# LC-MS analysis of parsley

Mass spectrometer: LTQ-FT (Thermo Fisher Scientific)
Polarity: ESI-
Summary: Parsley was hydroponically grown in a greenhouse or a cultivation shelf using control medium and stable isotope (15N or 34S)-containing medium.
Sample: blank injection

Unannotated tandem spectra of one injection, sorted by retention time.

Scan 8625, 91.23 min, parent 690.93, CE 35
mz,intensity
280.38,58
284.88,8
337.01,14
374.05,8
400.22,13
434.98,12
534.55,16
548.11,10
561.31,13
582.14,57
609.52,8
644.90,54
646.05,16
647.96,10
651.98,9
654.51,51
656.85,20
667.84,90
672.84,100
673.72,84
675.86,42
690.96,57

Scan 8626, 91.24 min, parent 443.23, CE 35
mz,intensity
150.95,8
269.27,12
277.09,6
279.34,11
285.33,10
321.35,12
335.47,10
337.19,10
353.45,93
355.33,15
374.99,11
383.39,7
387.39,100
388.49,21
389.42,22
396.41,9
397.06,18
407.49,13
409.37,6
413.29,9
425.20,58
425.91,12

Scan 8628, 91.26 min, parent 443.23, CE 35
mz,intensity
153.17,5
198.95,5
235.65,6
257.19,5
269.23,5
277.45,13
293.17,8
324.14,4
331.39,8
337.40,14
353.29,41
370.91,7
381.43,9
387.42,100
389.48,26
397.50,5
399.34,13
400.69,5
405.41,5
407.33,20
425.20,62
426.25,12

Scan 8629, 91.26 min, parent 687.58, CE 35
mz,intensity
311.22,3
495.41,2
500.36,4
508.22,3
517.65,6
561.79,5
565.39,2
571.03,3
581.08,21
605.72,4
606.33,2
612.50,4
624.14,4
642.69,100
644.44,2
645.22,8
650.52,3
670.01,7
670.94,18
687.37,3

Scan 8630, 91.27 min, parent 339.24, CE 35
mz,intensity
152.80,2
183.10,13
223.05,3
245.15,2
268.22,3
269.18,6
271.34,12
277.04,2
283.04,3
285.23,14
295.56,2
303.07,4
311.34,3
319.20,7
321.43,100
323.30,31
339.17,2

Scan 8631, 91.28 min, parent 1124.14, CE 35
mz,intensity
790.50,10
870.52,31
970.00,15
1028.89,85
1036.53,12
1043.67,41
1060.32,65
1087.94,100
1105.69,81
1106.44,10
1122.37,5

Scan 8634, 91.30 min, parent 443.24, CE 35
mz,intensity
195.03,8
225.17,7
259.54,6
269.21,7
279.20,6
285.41,18
293.20,14
295.66,9
327.14,8
335.42,9
339.66,7
353.38,39
371.00,13
375.11,15
387.36,100
388.53,16
389.47,18
397.02,9
399.14,13
407.34,29
424.74,7
425.54,17

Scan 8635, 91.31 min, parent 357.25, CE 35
mz,intensity
185.01,2
187.07,4
201.20,2
215.21,4
241.31,2
243.14,2
245.21,3
255.20,2
257.18,4
269.19,4
271.19,5
285.17,6
299.47,4
311.22,3
311.98,2
313.33,4
321.33,2
323.30,7
339.25,100
341.39,15

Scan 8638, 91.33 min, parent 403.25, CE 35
mz,intensity
154.81,4
207.27,3
303.14,2
313.31,5
319.20,3
331.31,3
341.17,13
359.22,19
361.12,5
362.00,8
366.93,5
369.37,3
386.62,13
387.36,100
389.56,9

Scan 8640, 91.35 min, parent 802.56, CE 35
mz,intensity
279.34,3
495.51,2
569.70,3
597.68,4
657.66,3
718.42,4
721.93,2
742.60,100
756.44,12
764.55,4
766.54,8
783.80,4
784.87,8
785.61,4

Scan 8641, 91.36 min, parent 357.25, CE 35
mz,intensity
171.09,4
187.14,10
215.04,3
229.27,2
243.26,5
257.26,4
259.30,2
263.41,3
271.18,7
285.40,4
297.43,4
299.38,7
301.37,2
313.27,2
315.43,5
321.29,3
323.25,8
339.23,100
341.28,18

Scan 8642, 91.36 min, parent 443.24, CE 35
mz,intensity
243.10,6
277.39,4
292.98,16
309.36,4
324.01,4
327.38,12
339.41,5
353.26,37
355.30,11
363.33,9
370.95,25
387.33,100
389.37,21
396.72,7
398.67,7
399.51,22
401.42,15
406.20,6
407.24,27
415.23,5
425.05,33
425.96,11

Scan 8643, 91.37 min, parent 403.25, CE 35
mz,intensity
152.89,3
341.22,10
359.28,13
361.11,4
362.00,4
387.33,100
388.47,3
389.23,4

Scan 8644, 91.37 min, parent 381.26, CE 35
mz,intensity
146.90,3
168.97,8
181.19,11
195.02,4
197.13,7
233.37,4
237.23,4
245.04,4
251.26,10
253.35,4
273.39,8
287.37,10
313.37,47
321.20,6
333.24,18
335.20,5
337.29,12
345.20,4
361.25,8
363.27,100
364.09,10
365.20,19

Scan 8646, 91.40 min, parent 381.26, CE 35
mz,intensity
169.10,5
197.94,16
213.46,8
251.55,6
263.96,5
267.42,6
297.28,8
313.41,8
319.38,12
321.22,8
333.56,9
334.90,24
337.20,17
342.93,9
345.27,8
349.13,6
361.37,7
362.21,10
363.15,100
363.93,27
365.38,6
366.36,11

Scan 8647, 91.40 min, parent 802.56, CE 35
mz,intensity
279.35,3
428.40,2
433.94,2
472.40,2
489.67,4
663.10,2
687.43,8
719.60,5
742.73,37
743.60,100
756.72,6
757.60,14
759.44,7
767.76,3
783.80,4
785.32,7
786.01,7
786.99,9
788.07,36
794.03,10

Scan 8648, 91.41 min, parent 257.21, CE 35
mz,intensity
127.26,3
130.82,2
143.39,12
167.25,4
173.05,5
184.20,7
195.21,6
197.42,7
198.98,4
211.29,32
213.19,30
221.10,13
229.27,13
237.10,26
239.16,100
240.18,10
241.31,16

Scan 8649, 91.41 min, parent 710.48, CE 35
mz,intensity
279.28,100
280.34,19
358.19,5
387.41,7
435.72,3
447.52,8
448.29,7
614.89,4
626.11,2
643.29,3
692.16,11
710.75,4

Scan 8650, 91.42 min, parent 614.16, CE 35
mz,intensity
275.38,29
300.58,15
434.80,29
457.54,14
473.33,30
482.23,12
487.11,9
537.95,37
540.37,11
541.18,10
551.34,16
552.54,23
567.18,100
568.45,67
570.19,47
571.06,9
592.42,28
594.13,26
595.61,88
596.58,82
599.10,16
605.14,21

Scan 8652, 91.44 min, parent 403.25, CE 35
mz,intensity
148.82,7
229.15,8
245.02,4
247.11,3
286.05,3
287.17,9
311.30,5
335.22,4
339.37,81
341.32,11
345.55,9
357.10,61
359.23,9
360.08,5
369.38,8
371.32,4
374.98,17
384.70,20
385.32,100
386.20,15
387.39,72
388.28,4

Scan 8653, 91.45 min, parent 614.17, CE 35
mz,intensity
269.55,19
287.08,14
313.00,17
342.94,24
361.24,19
369.31,17
372.11,22
399.52,13
474.42,20
498.89,28
502.48,21
542.38,10
555.92,21
567.71,76
569.11,16
570.06,27
573.36,10
578.06,15
595.66,89
596.50,100
600.28,11
613.86,24

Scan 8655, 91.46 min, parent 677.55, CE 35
mz,intensity
291.05,5
325.00,12
338.08,11
358.49,11
392.69,9
425.09,23
429.61,6
483.45,4
529.76,44
587.48,11
592.46,6
598.23,14
603.96,12
608.82,9
613.02,7
616.33,19
631.27,47
633.35,12
634.18,28
659.01,65
660.17,74
677.89,100

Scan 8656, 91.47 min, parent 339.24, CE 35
mz,intensity
183.08,22
184.15,2
197.18,3
211.50,2
245.31,4
271.32,17
275.24,4
276.32,2
277.10,8
279.02,2
281.25,2
282.64,5
283.29,2
285.15,14
293.21,2
295.36,3
311.26,6
321.25,100
322.04,7
323.26,39
339.20,5

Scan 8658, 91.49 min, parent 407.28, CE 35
mz,intensity
329.28,2
343.32,11
361.06,2
389.34,100

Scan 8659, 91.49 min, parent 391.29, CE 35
mz,intensity
327.33,21
337.34,6
345.20,100
346.71,4
373.19,35
374.25,8
375.45,3

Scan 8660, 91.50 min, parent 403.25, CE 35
mz,intensity
148.96,9
152.90,8
154.94,3
157.09,4
241.24,7
243.42,4
247.23,5
299.29,3
303.37,6
337.47,4
339.47,55
343.36,3
347.25,5
357.05,38
358.32,3
359.24,18
360.03,7
367.41,6
383.29,10
385.36,100
386.10,7
387.42,43

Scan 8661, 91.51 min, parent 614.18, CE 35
mz,intensity
236.27,8
263.17,18
269.35,22
291.01,15
307.39,10
327.25,7
363.24,14
379.37,14
388.00,24
405.60,12
413.56,8
430.25,26
499.95,18
518.30,8
538.77,19
546.34,47
568.10,23
570.96,18
572.74,14
595.62,85
596.59,100
597.55,16

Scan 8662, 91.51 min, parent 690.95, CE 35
mz,intensity
280.18,2
385.60,9
525.48,8
539.43,12
582.47,10
639.77,10
644.64,100
646.35,36
647.80,6
654.61,32
656.51,4
658.47,50
662.64,51
672.79,52
673.61,3
682.24,33
690.81,27

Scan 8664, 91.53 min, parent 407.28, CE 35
mz,intensity
329.37,3
343.32,8
389.41,100

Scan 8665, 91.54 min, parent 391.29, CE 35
mz,intensity
327.38,17
337.22,6
345.24,100
346.91,3
355.25,6
373.22,59
374.25,6
375.16,4
375.86,3
391.49,3

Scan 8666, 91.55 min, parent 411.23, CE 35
mz,intensity
243.14,5
263.20,4
281.14,17
323.47,6
327.41,5
339.49,100
341.48,4
343.33,12
347.24,12
351.63,8
352.92,17
357.26,28
367.10,37
368.35,6
375.05,9
391.43,13
392.55,48
393.21,21
393.91,9
395.13,35
396.16,7
410.99,11

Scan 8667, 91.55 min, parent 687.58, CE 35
mz,intensity
331.15,8
391.20,2
415.24,3
423.11,2
551.78,2
552.59,4
568.45,11
581.03,18
605.24,4
608.01,6
618.77,4
624.62,4
626.70,2
633.74,3
642.80,100
644.50,6
645.51,10
653.03,3
661.35,6
668.67,4
670.48,22
671.81,9

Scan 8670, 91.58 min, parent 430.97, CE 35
mz,intensity
143.77,8
169.00,100
231.21,21
255.09,7
257.18,10
259.16,7
281.11,46
305.00,9
338.41,15
339.35,16
340.48,12
341.65,11
342.45,28
358.68,7
359.59,8
384.83,15
387.12,10
411.11,9
412.58,29
413.25,52
414.00,10
415.14,9

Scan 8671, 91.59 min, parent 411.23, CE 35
mz,intensity
144.81,5
239.06,8
263.39,7
281.25,5
297.32,9
321.45,4
325.25,5
333.49,6
339.29,100
353.06,5
356.11,4
357.46,24
365.14,7
366.55,9
367.52,16
370.43,5
390.58,17
391.50,7
392.54,44
393.36,44
395.20,12
411.07,4

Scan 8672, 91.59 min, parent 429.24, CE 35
mz,intensity
205.09,9
263.26,10
321.42,11
325.52,9
339.45,80
341.23,100
343.13,11
357.30,23
364.98,9
367.64,9
370.88,10
381.11,17
382.31,13
383.58,34
384.76,9
385.66,22
387.33,13
392.30,10
393.23,12
411.11,43
411.90,9
413.36,14

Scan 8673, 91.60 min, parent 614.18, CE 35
mz,intensity
237.58,7
241.43,10
323.25,8
343.48,20
354.99,23
369.20,10
413.55,8
440.18,17
466.44,8
497.36,22
533.64,19
542.32,17
549.01,12
552.47,20
566.48,8
568.21,19
570.30,21
576.48,12
587.24,18
596.06,76
605.17,39
614.28,100

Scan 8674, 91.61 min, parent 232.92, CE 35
mz,intensity
205.07,2
214.90,100
233.21,2

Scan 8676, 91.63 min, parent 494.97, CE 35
mz,intensity
431.09,100
456.12,3
476.27,2
477.32,7

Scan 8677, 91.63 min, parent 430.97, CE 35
mz,intensity
161.03,5
169.02,100
229.93,4
230.88,7
231.66,5
275.51,4
281.07,57
317.19,5
339.67,5
340.57,12
341.37,13
342.43,8
385.01,6
386.21,4
387.11,13
391.12,6
394.21,5
398.23,4
400.31,4
411.29,5
412.93,73
413.60,22

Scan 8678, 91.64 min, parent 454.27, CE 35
mz,intensity
408.19,100
435.99,6

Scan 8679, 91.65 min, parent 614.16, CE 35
mz,intensity
241.08,13
369.52,16
388.60,12
422.43,11
485.24,14
490.31,10
525.75,20
532.18,15
546.42,38
553.74,24
560.42,11
567.68,40
568.64,17
569.52,52
570.40,23
572.06,8
577.98,21
586.88,13
594.05,17
595.53,100
596.29,61
613.81,12

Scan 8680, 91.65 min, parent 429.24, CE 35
mz,intensity
161.88,7
175.91,8
282.40,12
323.32,15
333.97,12
339.28,62
341.33,82
343.10,8
345.65,8
347.88,10
357.15,10
374.95,8
375.62,8
383.07,10
385.62,10
390.02,12
392.21,15
401.41,8
405.70,10
411.16,100
411.99,23
412.99,8

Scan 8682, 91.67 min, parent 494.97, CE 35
mz,intensity
431.10,100
458.35,2
476.77,4
477.51,7

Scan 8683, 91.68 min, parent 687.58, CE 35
mz,intensity
223.29,3
339.31,4
559.07,2
629.63,2
641.73,100
659.36,2
669.22,4
670.10,5

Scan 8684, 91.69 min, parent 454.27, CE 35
mz,intensity
407.42,12
408.37,100
410.44,2
435.99,7

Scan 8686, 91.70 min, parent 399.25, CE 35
mz,intensity
271.35,5
289.17,3
297.31,2
337.30,2
343.63,5
345.20,8
353.07,8
355.22,9
363.10,8
364.00,16
381.11,13
381.88,100

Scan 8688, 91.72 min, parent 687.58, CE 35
mz,intensity
415.48,3
433.55,4
443.08,3
619.09,3
623.22,2
641.73,100
669.60,6
675.41,2

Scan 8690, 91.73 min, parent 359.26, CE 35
mz,intensity
341.33,100
343.40,4

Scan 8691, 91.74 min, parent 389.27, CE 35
mz,intensity
343.21,2
371.32,100
372.34,11
373.37,12
374.41,3

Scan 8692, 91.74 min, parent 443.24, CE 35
mz,intensity
243.22,3
271.22,15
317.41,3
335.51,3
353.43,10
355.53,2
372.85,3
377.43,3
381.04,100
382.79,4
385.07,6
386.45,2
387.26,5
388.46,10
389.34,9
399.09,13
400.45,2
401.86,4
409.35,5
416.47,8
426.93,14
428.00,3

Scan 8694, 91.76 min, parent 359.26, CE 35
mz,intensity
341.35,100
343.43,3

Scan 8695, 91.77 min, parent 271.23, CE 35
mz,intensity
130.11,3
197.33,5
205.09,5
211.26,3
213.05,3
215.92,6
225.09,85
227.09,16
228.19,4
229.11,4
235.11,12
243.10,3
253.16,100
255.42,3
271.21,4

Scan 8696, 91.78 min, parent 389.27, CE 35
mz,intensity
343.18,3
371.30,100
372.39,16
373.38,11

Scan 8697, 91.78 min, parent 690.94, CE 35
mz,intensity
283.33,14
449.36,10
573.81,23
582.16,9
587.32,22
600.42,11
607.07,29
616.42,26
618.01,13
622.18,14
631.05,62
636.19,16
644.72,100
646.53,10
647.57,24
654.20,63
663.69,9
672.38,42
673.37,44
674.83,15
683.25,27
690.88,35

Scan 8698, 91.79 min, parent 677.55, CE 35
mz,intensity
269.14,6
347.46,15
413.18,13
432.37,6
441.32,12
502.51,13
529.55,19
573.28,6
592.93,16
603.57,55
605.07,11
609.08,15
613.30,8
631.42,56
632.99,15
634.30,10
641.51,12
658.96,100
659.85,64
660.47,33
668.28,30
669.30,10

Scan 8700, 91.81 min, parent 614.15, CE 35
mz,intensity
297.64,25
311.32,7
360.17,7
376.38,25
399.26,11
421.46,35
456.22,8
479.68,14
493.49,11
509.95,12
511.50,6
523.61,17
538.47,38
551.63,21
567.54,28
568.62,25
570.04,30
577.67,17
579.30,11
589.66,13
595.45,100
596.27,12

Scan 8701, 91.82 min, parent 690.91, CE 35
mz,intensity
276.08,18
346.02,14
399.45,32
461.59,41
464.67,20
503.40,16
534.35,12
547.47,13
555.20,13
559.21,15
587.33,43
644.50,90
645.17,59
646.63,35
652.25,11
653.51,29
654.43,34
656.63,24
671.20,26
673.56,100
682.34,19
690.67,49

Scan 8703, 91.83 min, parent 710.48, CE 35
mz,intensity
241.27,3
279.37,100
280.37,23
281.18,3
317.16,2
387.42,5
447.13,8
501.62,3
655.95,3
663.97,4
666.40,6
692.07,10
692.86,7
710.11,3
710.75,11

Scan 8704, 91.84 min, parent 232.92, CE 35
mz,intensity
214.90,100
215.99,2

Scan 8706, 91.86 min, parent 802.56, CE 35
mz,intensity
534.43,7
554.95,2
667.32,2
737.97,2
742.53,100
764.17,5
766.75,3
783.95,5
785.37,2
802.68,7

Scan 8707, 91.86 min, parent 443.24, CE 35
mz,intensity
237.28,12
259.27,10
277.22,12
285.22,9
323.97,10
325.96,11
327.31,11
337.37,17
351.42,7
353.39,55
359.42,9
370.91,25
374.94,15
385.99,8
387.49,100
388.30,23
389.38,13
396.99,56
399.32,35
407.23,14
425.28,53
427.63,8

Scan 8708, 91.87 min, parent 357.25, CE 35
mz,intensity
171.19,2
213.00,3
215.23,5
229.26,4
243.15,5
245.34,2
255.19,2
257.24,3
271.34,7
273.19,2
285.17,7
297.44,4
310.91,3
313.33,2
315.42,2
323.20,12
339.29,100
341.37,15

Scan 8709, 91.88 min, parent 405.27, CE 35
mz,intensity
313.21,3
341.38,13
359.18,19
361.98,3
387.34,100
389.42,7
